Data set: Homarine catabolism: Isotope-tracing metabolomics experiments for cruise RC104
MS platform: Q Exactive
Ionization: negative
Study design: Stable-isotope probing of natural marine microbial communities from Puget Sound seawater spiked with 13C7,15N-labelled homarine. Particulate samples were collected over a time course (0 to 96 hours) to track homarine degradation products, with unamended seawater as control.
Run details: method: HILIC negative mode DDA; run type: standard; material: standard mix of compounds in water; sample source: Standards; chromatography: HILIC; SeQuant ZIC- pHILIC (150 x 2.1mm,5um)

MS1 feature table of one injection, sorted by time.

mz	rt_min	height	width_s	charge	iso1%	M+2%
100.0027	19.00	2.4e4	31	-	-	-
93.0445	19.00	1.6e4	40	-	-	-
190.0614	19.00	1.5e4	28	-	-	-
226.0728	19.00	1.4e4	13	-	-	-
250.9060	19.00	1.3e4	12	-	-	-
255.0998	19.00	1.3e4	38	-	-	-
207.0885	19.00	1.2e4	9	-	-	-
188.0934	19.00	1.2e4	8	-	-	-
114.0548	19.00	1.1e4	17	-	-	-
114.0184	19.02	4.7e4	27	-	-	-
138.0298	19.02	4.5e4	6	-	-	-
94.0034	19.02	3.1e4	12	-	-	-
119.0603	19.02	3.0e4	6	-	-	-
205.0726	19.02	3.0e4	6	-	-	-
232.0835	19.02	1.9e4	9	-	-	-
137.0539	19.02	1.7e4	9	-	-	-
199.0621	19.02	1.6e4	35	-	-	-
149.0346	19.02	1.6e4	28	-	-	-
200.0571	19.02	1.5e4	40	-	-	-
72.9918	19.02	1.3e4	28	-	-	-
216.9304	19.02	1.2e4	19	-	-	-
252.9552	19.02	1.2e4	15	-	-	-
126.0185	19.02	1.1e4	15	-	-	-
66.0085	19.04	6.8e4	8	-	-	-
121.0283	19.04	3.0e4	20	-	-	-
135.0665	19.04	2.5e4	16	-	-	-
61.0256	19.04	1.9e4	46	-	-	-
293.1759	19.04	1.8e4	90	-	-	-
135.0382	19.04	1.8e4	17	-	-	-
108.0442	19.04	1.7e4	74	-	-	-
157.0108	19.04	1.7e4	16	-	-	-
203.0570	19.04	1.7e4	25	-	-	-
266.9442	19.04	1.7e4	20	-	-	-
220.9160	19.04	1.6e4	49	-	-	-
219.0884	19.04	1.4e4	12	-	-	-
119.0351	19.04	1.3e4	23	-	-	-
187.9300	19.04	1.3e4	10	-	-	-
211.0732	19.04	1.1e4	6	-	-	-
117.9276	19.07	1.1e4	11	-	-	-
61.0027	19.09	1.6e4	55	-	-	-
121.0032	19.09	1.2e4	16	-	-	-
212.0191	19.11	1.9e4	12	-	-	-
61.0092	19.11	1.1e4	21	-	-	-
298.9032	19.13	1.6e4	54	-	-	-
88.0027	19.13	1.4e4	54	-	-	-
211.9171	19.13	1.3e4	12	-	-	-
211.9133	19.13	1.2e4	8	-	-	-
274.9218	19.16	1.6e4	28	-	-	-
274.9091	19.16	1.4e4	13	-	-	-
141.0003	19.18	5.4e4	6	-	-	-
162.9591	19.18	1.8e4	108	-	-	-
160.9484	19.18	1.3e4	8	-	-	-
210.9735	19.20	1.8e4	118	-	-	-
79.0289	19.20	1.6e4	20	-	-	-
85.0031	19.20	1.6e4	22	-	-	-
107.9329	19.20	1.5e4	33	-	-	-
286.9183	19.20	1.4e4	31	-	-	-
212.1330	19.23	2.2e4	7	-	-	-
109.0758	19.23	1.2e4	61	-	-	-
121.0589	19.25	1.5e4	16	-	-	-
158.0351	19.26	1.3e4	13	-	-	-
284.2677	19.29	1.1e4	13	-	-	-
188.9537	19.30	5.9e4	114	1	20	-
182.9548	19.30	1.6e4	15	-	-	-
98.9656	19.30	1.4e4	21	-	-	-
172.9163	19.30	1.2e4	29	-	-	-
216.0762	19.30	1.1e4	7	-	-	-
106.0478	19.33	1.2e4	25	-	-	-
167.0565	19.33	1.2e4	21	-	-	-
76.9811	19.33	1.1e4	30	-	-	-
172.0701	19.33	1.1e4	11	-	-	-
85.0394	19.35	1.4e4	66	-	-	-
92.9661	19.38	1.4e4	49	-	-	-
155.9994	19.38	1.3e4	22	-	-	-
194.9605	19.40	1.4e4	28	-	-	-
232.0836	19.40	1.3e4	13	-	-	-
172.0508	19.40	1.2e4	24	-	-	-
211.2801	19.42	4.2e4	16	-	-	-
212.8730	19.42	4.2e4	21	-	-	-
212.1331	19.42	2.5e4	5	-	-	-
224.9183	19.42	1.3e4	14	-	-	-
134.9719	19.44	3.3e4	37	-	-	-
207.0884	19.44	1.8e4	42	-	-	-
180.0771	19.44	1.5e4	13	-	-	-
193.9636	19.44	1.5e4	39	-	-	-
131.0433	19.44	1.5e4	11	-	-	-
61.0065	19.44	1.3e4	23	-	-	-
266.9442	19.44	1.3e4	41	-	-	-
204.0883	19.46	1.7e4	45	-	-	-
157.0107	19.46	1.3e4	26	-	-	-
272.9485	19.46	1.2e4	19	-	-	-
332.9036	19.46	1.1e4	8	-	-	-
121.0283	19.48	3.3e4	19	-	-	-
123.9009	19.48	1.3e4	23	-	-	-
262.9074	19.48	1.1e4	11	-	-	-
96.0190	19.48	1.1e4	12	-	-	-
226.0729	19.48	1.1e4	9	-	-	-
200.9531	19.51	1.2e4	24	-	-	-
245.9137	19.53	1.8e4	24	-	-	-
226.9512	19.53	1.4e4	41	-	-	-
192.9754	19.55	2.1e4	12	-	-	-
235.1210	19.55	2.0e4	112	-	-	-
121.0589	19.55	1.3e4	14	-	-	-
61.1152	19.58	2.9e4	13	-	-	-
211.9117	19.60	1.3e4	20	-	-	-
262.9014	19.60	1.3e4	12	-	-	-
93.0445	19.60	1.2e4	13	-	-	-
292.9233	19.62	1.7e4	82	-	-	-
241.0839	19.64	1.2e4	20	-	-	-
211.2805	19.66	3.8e4	21	-	-	-
226.9512	19.66	1.2e4	8	-	-	-
61.0168	19.69	6.9e4	8	-	-	-
61.0256	19.69	1.4e4	46	-	-	-
61.0090	19.69	1.4e4	39	-	-	-
182.9548	19.69	1.2e4	9	-	-	-
83.0322	19.69	1.2e4	17	-	-	-
168.0769	19.71	1.7e4	9	-	-	-
96.0442	19.71	1.5e4	62	-	-	-
123.0382	19.71	1.4e4	17	-	-	-
284.2676	19.71	1.3e4	30	-	-	-
211.0619	19.71	1.2e4	17	-	-	-
194.9640	19.71	1.2e4	16	-	-	-
211.0666	19.71	1.1e4	10	-	-	-
184.0621	19.73	3.2e4	13	-	-	-
212.1327	19.73	2.9e4	12	-	-	-
212.0186	19.73	2.8e4	13	-	-	-
142.0400	19.73	2.2e4	39	-	-	-
155.9994	19.73	1.3e4	21	-	-	-
94.9857	19.73	1.2e4	30	-	-	-
166.0613	19.75	6.6e4	8	-	-	-
158.0463	19.75	4.0e4	12	-	-	-
89.0132	19.75	3.6e4	18	-	-	-
165.0773	19.75	3.4e4	20	-	-	-
201.0775	19.75	3.3e4	6	-	-	-
108.0384	19.75	3.2e4	10	-	-	-
154.0612	19.75	2.6e4	20	-	-	-
192.0773	19.75	1.6e4	24	-	-	-
241.9071	19.75	1.6e4	15	-	-	-
230.9669	19.75	1.6e4	29	-	-	-
122.0236	19.75	1.4e4	29	-	-	-
262.9074	19.75	1.3e4	17	-	-	-
190.0614	19.75	1.3e4	9	-	-	-
181.9581	19.75	1.2e4	24	-	-	-
93.0275	19.75	1.2e4	27	-	-	-
163.0697	19.75	1.2e4	16	-	-	-
258.9440	19.75	1.2e4	12	-	-	-
138.0297	19.77	5.7e4	6	-	-	-
104.0242	19.77	3.4e4	26	-	-	-
141.0295	19.77	3.2e4	8	-	-	-
161.0824	19.77	3.1e4	21	-	-	-
215.9932	19.77	2.3e4	38	-	-	-
182.0563	19.77	1.9e4	20	-	-	-
112.0504	19.77	1.9e4	14	-	-	-
156.0405	19.77	1.7e4	18	-	-	-
164.0650	19.77	1.6e4	18	-	-	-
151.0696	19.77	1.5e4	12	-	-	-
178.0725	19.77	1.3e4	17	-	-	-
206.1624	19.77	1.2e4	21	-	-	-
123.0664	19.77	1.2e4	26	-	-	-
199.1697	19.79	1.5e4	56	-	-	-
121.0282	19.81	3.2e4	18	-	-	-
332.9036	19.81	1.4e4	17	-	-	-
146.0462	19.81	1.2e4	14	-	-	-
214.9332	19.84	4.3e4	138	-	-	-
107.9329	19.84	1.4e4	38	-	-	-
276.9456	19.84	1.4e4	13	-	-	-
76.9811	19.84	1.4e4	18	-	-	-
212.1307	19.86	3.2e4	22	-	-	-
217.0725	19.86	1.9e4	17	-	-	-
322.9182	19.86	1.1e4	10	-	-	-
211.2800	19.88	3.7e4	7	-	-	-
255.0996	19.88	2.4e4	8	-	-	-
243.0998	19.88	2.2e4	27	-	-	-
196.0623	19.88	2.1e4	53	-	-	-
194.9605	19.88	1.3e4	25	-	-	-
232.9238	19.90	2.4e4	12	-	-	-
62.9993	19.90	1.2e4	10	-	-	-
228.9397	19.90	1.1e4	20	-	-	-
246.9296	19.93	2.8e4	22	-	-	-
212.0258	19.93	1.4e4	85	-	-	-
262.9014	19.93	1.4e4	13	-	-	-
172.9162	19.93	1.2e4	20	-	-	-
224.9183	19.93	1.2e4	9	-	-	-
98.9656	19.95	1.4e4	50	-	-	-
235.1209	19.95	1.2e4	13	-	-	-
119.0478	19.95	1.2e4	17	-	-	-
211.9129	19.97	1.4e4	8	-	-	-
71.0126	19.97	1.2e4	12	-	-	-
212.0170	19.99	3.5e4	28	-	-	-
162.0300	19.99	2.3e4	9	-	-	-
61.0364	19.99	1.9e4	26	-	-	-
218.0679	19.99	1.8e4	12	-	-	-
124.0141	19.99	1.7e4	20	-	-	-
211.9171	19.99	1.6e4	20	-	-	-
94.9975	19.99	1.3e4	13	-	-	-
61.9919	19.99	1.3e4	36	-	-	-
209.0675	19.99	1.2e4	17	-	-	-
154.9801	20.01	3.4e4	9	-	-	-
106.9424	20.01	2.5e4	8	-	-	-
90.9323	20.01	1.4e4	10	-	-	-
